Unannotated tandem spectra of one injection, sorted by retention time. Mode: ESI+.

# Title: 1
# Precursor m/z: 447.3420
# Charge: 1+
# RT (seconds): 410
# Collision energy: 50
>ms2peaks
63.1261|0.70
72.0809|1.00
92.4688|0.73
101.2003|0.72
219.0792|0.70
$$$$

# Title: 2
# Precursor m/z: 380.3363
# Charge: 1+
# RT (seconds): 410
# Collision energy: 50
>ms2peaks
69.7209|1.00
94.5028|0.94
132.4535|0.91
$$$$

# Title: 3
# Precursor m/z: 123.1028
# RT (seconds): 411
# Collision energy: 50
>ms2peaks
59.0675|0.14
76.0941|1.00
123.1028|0.05
$$$$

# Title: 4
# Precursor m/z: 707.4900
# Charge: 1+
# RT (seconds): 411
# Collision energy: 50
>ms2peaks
128.9867|0.88
162.8978|0.79
352.1821|0.96
443.1505|0.83
512.2969|1.00
$$$$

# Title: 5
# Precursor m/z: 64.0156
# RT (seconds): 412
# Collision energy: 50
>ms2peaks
41.8794|1.00
41.8818|0.80
42.9598|0.88
49.1095|0.81
61.1813|0.80
$$$$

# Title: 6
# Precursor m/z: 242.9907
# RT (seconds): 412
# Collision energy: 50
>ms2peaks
58.0651|1.00
67.3501|0.34
96.7552|0.34
121.5602|0.34
152.5708|0.36
180.2132|0.35
$$$$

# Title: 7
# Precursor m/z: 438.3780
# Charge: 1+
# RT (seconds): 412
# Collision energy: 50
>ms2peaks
57.0652|0.83
89.0600|0.97
244.8401|1.00
314.6573|0.88
$$$$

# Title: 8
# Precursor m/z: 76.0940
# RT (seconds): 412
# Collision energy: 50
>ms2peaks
49.4732|0.03
53.2793|0.03
54.3894|0.03
55.9561|0.03
56.2874|0.02
59.0675|0.86
59.3536|0.02
60.0673|0.10
72.2620|0.03
76.0941|1.00
$$$$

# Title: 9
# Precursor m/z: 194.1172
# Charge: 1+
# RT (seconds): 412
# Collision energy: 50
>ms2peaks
58.0652|0.34
70.0650|0.20
88.0756|0.15
107.0494|0.37
132.1022|0.15
135.0438|1.00
150.1121|0.12
166.8743|0.08
194.1177|0.63
$$$$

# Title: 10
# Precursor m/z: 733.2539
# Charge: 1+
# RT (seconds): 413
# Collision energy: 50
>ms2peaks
81.0382|0.36
145.9749|0.36
498.1485|0.60
557.1615|0.79
616.1749|1.00
$$$$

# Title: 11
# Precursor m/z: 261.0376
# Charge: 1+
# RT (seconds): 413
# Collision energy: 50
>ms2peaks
94.9220|0.84
107.3627|0.92
109.1407|0.94
143.3847|1.00
184.0360|0.86
$$$$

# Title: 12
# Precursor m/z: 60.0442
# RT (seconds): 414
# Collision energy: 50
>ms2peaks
42.0337|0.03
43.0178|0.34
60.0443|1.00
$$$$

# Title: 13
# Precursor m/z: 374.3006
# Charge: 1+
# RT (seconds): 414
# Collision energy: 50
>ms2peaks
61.3195|1.00
75.5713|0.99
158.0928|0.93
277.1805|0.93
$$$$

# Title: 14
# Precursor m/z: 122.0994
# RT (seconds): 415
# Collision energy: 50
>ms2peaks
58.0642|0.10
75.0907|1.00
76.0943|0.34
122.0969|0.40
$$$$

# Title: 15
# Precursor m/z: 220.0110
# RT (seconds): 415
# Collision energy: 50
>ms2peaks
62.4168|0.98
96.0000|0.97
98.2216|0.94
98.8546|0.98
101.1517|0.92
199.1775|1.00
$$$$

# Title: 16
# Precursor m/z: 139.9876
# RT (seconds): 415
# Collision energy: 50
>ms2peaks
46.7575|0.69
94.8446|0.74
116.9720|1.00
118.3376|0.71
$$$$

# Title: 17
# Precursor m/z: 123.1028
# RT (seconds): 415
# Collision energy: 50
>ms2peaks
59.0675|0.14
76.0941|1.00
123.1028|0.06
$$$$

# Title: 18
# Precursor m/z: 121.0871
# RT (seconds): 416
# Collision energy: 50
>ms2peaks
49.4283|0.02
74.0785|1.00
121.0872|0.30
$$$$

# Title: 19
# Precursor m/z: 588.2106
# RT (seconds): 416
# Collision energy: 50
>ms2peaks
93.4060|0.99
96.8028|1.00
$$$$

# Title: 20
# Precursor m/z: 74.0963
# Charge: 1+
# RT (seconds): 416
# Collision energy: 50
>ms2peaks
46.0651|0.12
74.0964|1.00
$$$$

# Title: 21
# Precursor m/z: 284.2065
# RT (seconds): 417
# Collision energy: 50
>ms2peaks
61.9315|0.81
78.4995|1.00
90.3086|0.79
94.0239|0.84
119.1446|1.00
177.5877|0.98
$$$$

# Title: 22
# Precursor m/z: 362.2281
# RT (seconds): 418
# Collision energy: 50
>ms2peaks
160.0967|1.00
199.1841|0.38
208.2531|0.51
319.8117|0.41
$$$$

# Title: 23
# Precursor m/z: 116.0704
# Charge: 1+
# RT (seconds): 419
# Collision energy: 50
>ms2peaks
70.0650|1.00
116.0704|0.29
$$$$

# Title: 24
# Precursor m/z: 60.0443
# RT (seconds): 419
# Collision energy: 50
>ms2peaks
42.0337|0.02
43.0178|0.38
60.0443|1.00
$$$$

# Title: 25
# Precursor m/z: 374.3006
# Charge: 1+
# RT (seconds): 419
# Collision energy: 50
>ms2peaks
55.4359|0.81
67.3773|0.95
124.0651|1.00
$$$$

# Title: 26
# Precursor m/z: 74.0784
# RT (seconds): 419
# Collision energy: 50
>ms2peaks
46.0651|1.00
57.0696|0.04
$$$$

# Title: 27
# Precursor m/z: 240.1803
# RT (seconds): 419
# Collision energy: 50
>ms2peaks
69.4885|0.79
73.5157|0.91
84.0806|0.94
95.7166|0.92
100.3797|1.00
$$$$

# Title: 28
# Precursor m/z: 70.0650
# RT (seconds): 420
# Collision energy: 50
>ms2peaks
70.0651|1.00
$$$$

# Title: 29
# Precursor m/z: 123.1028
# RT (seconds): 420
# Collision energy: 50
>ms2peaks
59.0677|0.17
74.0784|0.08
76.0941|1.00
80.0494|0.14
123.1022|0.06
$$$$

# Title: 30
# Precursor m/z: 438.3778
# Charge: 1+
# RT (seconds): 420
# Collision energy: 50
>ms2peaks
54.0668|0.84
89.0597|1.00
221.2920|0.88
$$$$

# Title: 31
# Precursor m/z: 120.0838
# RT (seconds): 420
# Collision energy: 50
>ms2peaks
73.0751|1.00
74.0785|0.97
120.0835|0.54
$$$$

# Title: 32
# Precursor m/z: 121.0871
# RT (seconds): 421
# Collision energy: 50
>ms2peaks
74.0784|1.00
121.0872|0.29
$$$$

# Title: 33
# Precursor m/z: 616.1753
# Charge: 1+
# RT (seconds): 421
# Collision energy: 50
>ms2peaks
200.1756|0.04
291.9961|0.04
468.1064|0.07
482.1168|0.10
483.1285|0.15
496.1323|0.05
497.1414|0.44
498.1503|0.68
557.0616|0.07
557.1632|0.71
616.1760|1.00
$$$$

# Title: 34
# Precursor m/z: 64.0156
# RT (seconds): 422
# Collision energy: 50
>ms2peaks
40.8679|0.98
50.8331|0.83
61.6308|1.00
$$$$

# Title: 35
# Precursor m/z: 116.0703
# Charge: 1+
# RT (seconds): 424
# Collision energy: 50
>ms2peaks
70.0651|1.00
116.0705|0.34
$$$$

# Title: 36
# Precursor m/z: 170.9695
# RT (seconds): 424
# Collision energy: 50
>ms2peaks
46.0652|1.00
55.0542|0.39
61.9009|0.32
72.0444|0.92
89.0711|0.58
106.0741|0.31
114.9616|0.29
$$$$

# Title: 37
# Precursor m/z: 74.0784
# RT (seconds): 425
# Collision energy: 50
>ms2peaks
46.0651|0.46
56.0495|0.04
57.0698|0.02
74.0786|1.00
$$$$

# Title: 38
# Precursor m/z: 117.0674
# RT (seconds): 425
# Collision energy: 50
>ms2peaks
70.0651|0.29
71.0684|1.00
$$$$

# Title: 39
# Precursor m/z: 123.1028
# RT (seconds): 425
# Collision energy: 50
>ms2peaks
59.0676|0.13
74.0785|0.53
76.0941|1.00
80.0496|0.28
$$$$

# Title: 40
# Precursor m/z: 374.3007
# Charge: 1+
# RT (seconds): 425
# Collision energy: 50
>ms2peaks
153.1464|0.99
218.7581|1.00
272.9964|0.91
306.7956|0.96
$$$$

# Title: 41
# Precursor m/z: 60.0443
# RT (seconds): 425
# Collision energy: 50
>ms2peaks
42.0338|0.03
43.0178|0.36
45.4434|0.01
60.0443|1.00
$$$$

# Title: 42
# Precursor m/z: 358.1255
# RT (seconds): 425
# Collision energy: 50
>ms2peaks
59.7394|0.85
61.4928|0.96
62.0994|0.92
65.8736|0.89
139.9916|1.00
215.4422|0.83
$$$$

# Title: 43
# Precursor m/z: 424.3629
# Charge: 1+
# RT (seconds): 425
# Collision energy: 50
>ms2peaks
50.6456|0.91
65.4191|0.71
67.8888|0.77
75.8602|0.74
373.4100|1.00
$$$$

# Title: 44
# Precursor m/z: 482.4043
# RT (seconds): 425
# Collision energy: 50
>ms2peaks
62.0974|0.82
90.1376|0.83
150.1091|0.82
161.3367|0.85
180.9907|0.84
308.8999|1.00
$$$$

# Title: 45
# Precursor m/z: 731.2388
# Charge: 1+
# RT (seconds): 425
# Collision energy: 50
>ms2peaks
105.8611|0.15
497.1426|0.32
498.1501|0.39
557.1624|0.74
610.6510|0.14
616.1724|1.00
$$$$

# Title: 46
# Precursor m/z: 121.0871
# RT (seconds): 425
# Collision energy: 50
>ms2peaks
74.0785|1.00
121.0873|0.36
$$$$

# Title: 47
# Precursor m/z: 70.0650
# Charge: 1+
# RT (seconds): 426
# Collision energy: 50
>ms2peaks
43.0541|0.01
70.0651|1.00
$$$$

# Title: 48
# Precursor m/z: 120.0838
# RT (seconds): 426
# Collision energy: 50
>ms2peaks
41.8689|0.04
67.4557|0.03
73.0751|0.94
74.0785|1.00
94.4410|0.03
120.0840|0.48
$$$$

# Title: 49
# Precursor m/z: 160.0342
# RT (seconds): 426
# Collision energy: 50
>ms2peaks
44.0495|0.18
58.0652|0.41
88.0757|1.00
151.0884|0.14
160.0341|0.39
$$$$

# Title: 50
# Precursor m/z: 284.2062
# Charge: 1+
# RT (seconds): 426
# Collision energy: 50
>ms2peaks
52.9783|0.92
56.3905|0.94
68.7229|0.89
141.0340|0.87
149.5448|1.00
$$$$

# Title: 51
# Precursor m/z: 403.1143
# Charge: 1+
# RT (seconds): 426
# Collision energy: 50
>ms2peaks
80.9748|0.62
194.0261|0.77
288.0498|1.00
320.7948|0.66
$$$$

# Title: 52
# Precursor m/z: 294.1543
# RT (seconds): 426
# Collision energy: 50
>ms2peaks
52.2233|0.91
84.2822|0.93
94.0489|0.86
196.4923|1.00
216.1159|1.00
$$$$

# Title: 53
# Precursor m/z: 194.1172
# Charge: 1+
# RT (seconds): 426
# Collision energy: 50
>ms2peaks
58.0652|0.28
107.0499|0.23
135.0438|1.00
138.9625|0.09
194.1184|0.83
$$$$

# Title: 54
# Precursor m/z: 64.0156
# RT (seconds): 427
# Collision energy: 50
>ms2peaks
45.1550|1.00
55.4921|1.00
$$$$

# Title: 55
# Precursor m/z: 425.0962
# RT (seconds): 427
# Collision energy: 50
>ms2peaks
74.0802|0.72
83.1396|0.79
100.5508|0.75
140.2953|0.75
310.0346|1.00
$$$$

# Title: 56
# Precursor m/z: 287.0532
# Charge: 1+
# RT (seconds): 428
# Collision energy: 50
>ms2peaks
53.1861|0.46
58.5330|0.53
74.9098|0.47
99.4053|0.52
177.0686|1.00
184.4653|0.46
191.0083|0.57
$$$$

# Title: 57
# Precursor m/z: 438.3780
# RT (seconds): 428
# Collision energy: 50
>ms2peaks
74.1168|0.86
81.5893|0.90
84.2958|0.95
91.3055|1.00
94.4355|0.89
141.3342|0.97
158.6556|0.83
353.0611|1.00
$$$$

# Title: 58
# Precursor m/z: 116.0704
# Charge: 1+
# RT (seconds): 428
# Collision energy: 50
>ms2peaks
70.0650|1.00
116.0704|0.35
$$$$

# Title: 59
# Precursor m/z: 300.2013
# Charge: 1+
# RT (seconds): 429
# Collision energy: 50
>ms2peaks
75.4858|0.94
82.2962|0.94
102.8330|0.89
125.7722|0.88
180.8011|0.97
283.9845|1.00
$$$$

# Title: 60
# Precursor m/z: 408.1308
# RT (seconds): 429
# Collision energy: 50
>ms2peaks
83.9178|0.82
146.5544|0.81
188.3498|0.93
200.9806|1.00
202.5024|0.99
360.3415|0.93
$$$$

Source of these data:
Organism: Homo sapiens (uninfected)
MS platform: Thermo Orbitrap Exploris 240
Health: uninfected
Time: 8 h
Material: red blood cells
Treatment: vehicle (DMSO)
Sample: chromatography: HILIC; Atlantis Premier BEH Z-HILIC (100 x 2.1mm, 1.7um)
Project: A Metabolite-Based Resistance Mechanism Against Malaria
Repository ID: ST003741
